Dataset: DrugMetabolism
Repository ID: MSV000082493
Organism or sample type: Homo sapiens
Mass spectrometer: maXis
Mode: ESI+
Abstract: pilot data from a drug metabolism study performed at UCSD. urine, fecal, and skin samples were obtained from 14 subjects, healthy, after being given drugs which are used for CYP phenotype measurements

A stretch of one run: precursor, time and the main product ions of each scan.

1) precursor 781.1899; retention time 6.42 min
```text
781.189, 1.00;
371.101, 0.10;
356.068, 0.06;
355.070, 0.06;
373.095, 0.06;
372.101, 0.05;
357.068, 0.04;
266.992, 0.04;
223.065, 0.04;
429.081, 0.03;
431.083, 0.03;
301.056, 0.03;
299.054, 0.02;
282.046, 0.02;
445.100, 0.02;
430.095, 0.02;
446.135, 0.02;
447.104, 0.02
```

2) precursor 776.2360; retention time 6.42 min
```text
371.100, 1.00;
355.068, 0.76;
223.063, 0.58;
372.100, 0.49;
281.050, 0.33;
297.085, 0.33;
359.027, 0.29;
267.000, 0.28;
446.127, 0.26;
341.012, 0.26;
445.117, 0.26;
429.087, 0.25;
299.056, 0.25;
356.070, 0.21;
225.040, 0.20;
503.110, 0.20;
116.108, 0.17;
150.042, 0.14
```

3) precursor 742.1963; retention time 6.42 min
```text
299.060, 1.00;
685.441, 0.47;
149.042, 0.38;
503.111, 0.29;
147.063, 0.26;
429.084, 0.25;
686.436, 0.25;
416.035, 0.23;
167.054, 0.18;
359.025, 0.16;
282.045, 0.16;
283.035, 0.15;
281.050, 0.13;
239.092, 0.13;
341.018, 0.13;
300.058, 0.12;
415.035, 0.12;
344.016, 0.12
```

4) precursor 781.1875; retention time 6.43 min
```text
781.190, 1.00;
373.099, 0.11;
356.066, 0.11;
357.070, 0.08;
355.065, 0.08;
447.111, 0.07;
371.100, 0.07;
299.059, 0.04;
358.072, 0.04;
372.097, 0.04;
520.128, 0.04;
430.090, 0.04;
223.067, 0.03;
360.034, 0.03;
285.005, 0.03;
432.087, 0.03;
374.111, 0.03;
248.992, 0.03
```

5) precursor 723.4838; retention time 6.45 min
```text
685.437, 1.00;
686.441, 0.33;
663.453, 0.20;
607.384, 0.17;
664.456, 0.14;
495.262, 0.07;
551.329, 0.07;
440.202, 0.05;
686.375, 0.04
```

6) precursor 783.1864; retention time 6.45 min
```text
781.192, 1.00;
663.444, 0.13;
116.108, 0.12;
158.952, 0.11;
740.979, 0.11;
400.739, 0.10;
485.703, 0.09;
198.851, 0.09;
561.452, 0.09;
617.477, 0.09;
755.427, 0.09;
778.157, 0.09;
316.042, 0.08;
533.838, 0.08;
251.125, 0.08;
284.062, 0.08;
390.123, 0.08;
571.503, 0.08
```

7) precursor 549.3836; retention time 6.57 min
```text
549.388, 1.00;
224.862, 0.28;
291.231, 0.25;
517.466, 0.25;
499.442, 0.21;
198.989, 0.20;
292.949, 0.20;
323.097, 0.20;
479.031, 0.20;
129.988, 0.17;
265.062, 0.17;
192.901, 0.16;
223.065, 0.16;
153.088, 0.15;
240.876, 0.15;
138.903, 0.15;
375.109, 0.15;
421.340, 0.15
```

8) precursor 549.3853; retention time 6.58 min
```text
549.392, 1.00;
547.428, 0.49;
281.065, 0.45;
546.383, 0.39;
254.984, 0.36;
313.176, 0.35;
318.843, 0.33;
179.980, 0.32;
256.820, 0.32;
259.802, 0.32;
80.945, 0.31;
147.998, 0.31;
298.334, 0.31;
190.900, 0.29;
300.928, 0.29;
405.057, 0.29;
257.081, 0.27;
247.198, 0.26
```

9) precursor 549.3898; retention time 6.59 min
```text
549.385, 1.00;
298.343, 0.37;
248.811, 0.29;
442.396, 0.25;
383.030, 0.22;
510.783, 0.21;
204.056, 0.21;
547.425, 0.20;
477.084, 0.19;
528.996, 0.19;
269.878, 0.18;
547.463, 0.18;
107.965, 0.17;
156.955, 0.16;
204.976, 0.16;
547.355, 0.16;
196.864, 0.15;
433.039, 0.15
```

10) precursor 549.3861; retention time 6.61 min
```text
298.342, 1.00;
132.982, 0.63;
353.272, 0.59;
409.193, 0.59;
479.903, 0.59;
258.822, 0.50;
174.111, 0.49;
214.999, 0.47;
139.110, 0.46;
437.029, 0.44;
293.074, 0.43;
547.473, 0.40;
491.153, 0.37;
441.957, 0.35;
547.414, 0.35;
190.900, 0.34;
278.873, 0.34;
299.297, 0.34
```

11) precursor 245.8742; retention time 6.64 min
```text
124.085, 1.00;
235.895, 0.12;
198.982, 0.10;
80.948, 0.09;
176.854, 0.08;
229.014, 0.08;
124.116, 0.07;
165.113, 0.07
```

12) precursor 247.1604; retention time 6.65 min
```text
124.086, 1.00;
125.089, 0.24;
206.139, 0.11;
247.159, 0.10;
129.940, 0.07;
212.876, 0.07;
187.989, 0.07;
190.036, 0.06;
165.111, 0.05;
228.862, 0.05;
92.943, 0.04
```

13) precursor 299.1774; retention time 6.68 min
```text
90.975, 1.00;
158.960, 0.53;
216.036, 0.51;
184.895, 0.47;
260.129, 0.41;
297.238, 0.41;
289.015, 0.39;
253.169, 0.34
```

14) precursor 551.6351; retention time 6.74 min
```text
551.631, 1.00;
298.346, 0.11;
105.066, 0.08;
385.129, 0.08;
296.090, 0.07;
392.805, 0.07;
175.028, 0.06;
216.924, 0.06;
497.401, 0.06;
80.946, 0.06;
207.106, 0.06;
321.238, 0.06;
336.850, 0.06;
549.382, 0.06;
242.818, 0.06;
325.235, 0.06;
343.783, 0.06;
549.680, 0.06
```

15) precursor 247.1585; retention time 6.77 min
```text
124.085, 1.00;
148.084, 0.14;
80.947, 0.14;
165.110, 0.08;
162.900, 0.06;
116.952, 0.06;
125.089, 0.05;
206.135, 0.05;
217.887, 0.04
```

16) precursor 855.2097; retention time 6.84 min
```text
855.207, 1.00;
355.070, 0.16;
356.069, 0.12;
371.098, 0.11;
373.098, 0.11;
266.992, 0.08;
447.124, 0.08;
359.018, 0.07;
372.100, 0.07;
358.062, 0.07;
357.071, 0.06;
446.124, 0.06;
350.855, 0.05;
430.086, 0.05;
241.112, 0.04;
817.227, 0.04;
167.052, 0.04;
498.936, 0.04
```

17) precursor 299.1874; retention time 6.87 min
```text
162.906, 1.00;
163.086, 0.88;
131.000, 0.85;
162.050, 0.76;
184.885, 0.71;
253.170, 0.56;
259.125, 0.51;
139.991, 0.44
```

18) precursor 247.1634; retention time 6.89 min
```text
124.085, 1.00;
247.162, 0.30;
80.945, 0.16;
206.141, 0.07;
148.090, 0.06;
243.759, 0.05;
158.985, 0.05;
83.059, 0.05;
124.044, 0.05
```

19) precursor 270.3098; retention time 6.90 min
```text
254.240, 1.00;
80.943, 0.80;
186.221, 0.80;
188.087, 0.71;
140.903, 0.67;
190.000, 0.64;
107.963, 0.56;
221.917, 0.47
```

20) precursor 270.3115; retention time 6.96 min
```text
270.313, 1.00;
140.072, 0.11;
125.087, 0.09;
189.999, 0.08;
186.225, 0.08;
189.114, 0.07;
213.111, 0.06;
254.143, 0.06;
153.026, 0.05;
200.952, 0.05
```

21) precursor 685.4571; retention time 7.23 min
```text
206.895, 1.00;
280.832, 0.98;
82.946, 0.94;
161.021, 0.87;
372.947, 0.87;
475.023, 0.83;
326.814, 0.81;
518.725, 0.77;
292.797, 0.72;
360.024, 0.72;
382.316, 0.72;
142.938, 0.70;
207.058, 0.70;
357.083, 0.70;
487.131, 0.70;
641.171, 0.70;
199.924, 0.66;
267.016, 0.66
```

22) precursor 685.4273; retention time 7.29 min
```text
685.437, 1.00;
355.069, 0.11;
280.831, 0.11;
683.446, 0.10;
433.015, 0.10;
562.903, 0.09;
281.846, 0.09;
470.225, 0.09;
175.035, 0.08;
208.892, 0.08;
164.921, 0.07;
231.019, 0.07;
239.909, 0.07;
382.302, 0.07;
466.954, 0.07;
561.449, 0.07;
326.829, 0.07;
242.936, 0.07
```

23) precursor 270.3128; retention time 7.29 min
```text
270.311, 1.00;
255.132, 0.12;
254.256, 0.09;
186.223, 0.08;
172.078, 0.08;
251.198, 0.07;
96.920, 0.06;
187.226, 0.06
```

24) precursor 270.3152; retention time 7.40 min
```text
186.221, 1.00;
134.998, 0.80;
98.059, 0.74;
231.096, 0.63;
175.001, 0.50
```

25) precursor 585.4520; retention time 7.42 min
```text
585.448, 1.00;
369.797, 0.24;
299.139, 0.21;
299.907, 0.21;
321.943, 0.21;
272.970, 0.20;
216.918, 0.20;
274.875, 0.20;
286.277, 0.19;
415.949, 0.18;
82.947, 0.18;
353.261, 0.18;
388.853, 0.18;
527.235, 0.18;
261.166, 0.17;
182.889, 0.16;
226.949, 0.16;
461.765, 0.16
```

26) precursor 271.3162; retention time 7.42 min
```text
187.222, 1.00;
271.318, 0.80;
115.117, 0.69;
254.244, 0.69;
256.265, 0.54;
186.217, 0.48;
189.111, 0.41;
156.957, 0.39
```

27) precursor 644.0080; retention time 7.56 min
```text
644.015, 1.00;
391.802, 0.12;
620.000, 0.12;
100.073, 0.10;
319.905, 0.09;
356.182, 0.09;
554.702, 0.09;
346.344, 0.09;
365.821, 0.09;
601.805, 0.08;
552.212, 0.08;
478.792, 0.07;
551.677, 0.07;
342.828, 0.07;
246.812, 0.07;
536.999, 0.07;
269.938, 0.07;
640.615, 0.06
```

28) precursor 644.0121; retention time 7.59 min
```text
644.012, 1.00;
278.244, 0.10;
266.913, 0.10;
336.205, 0.10;
541.150, 0.10;
252.952, 0.09;
218.914, 0.08;
285.869, 0.08;
199.145, 0.07;
564.163, 0.07;
133.952, 0.07;
198.940, 0.06;
603.031, 0.05;
292.958, 0.05;
520.739, 0.05;
582.606, 0.04;
612.819, 0.04;
388.792, 0.04
```
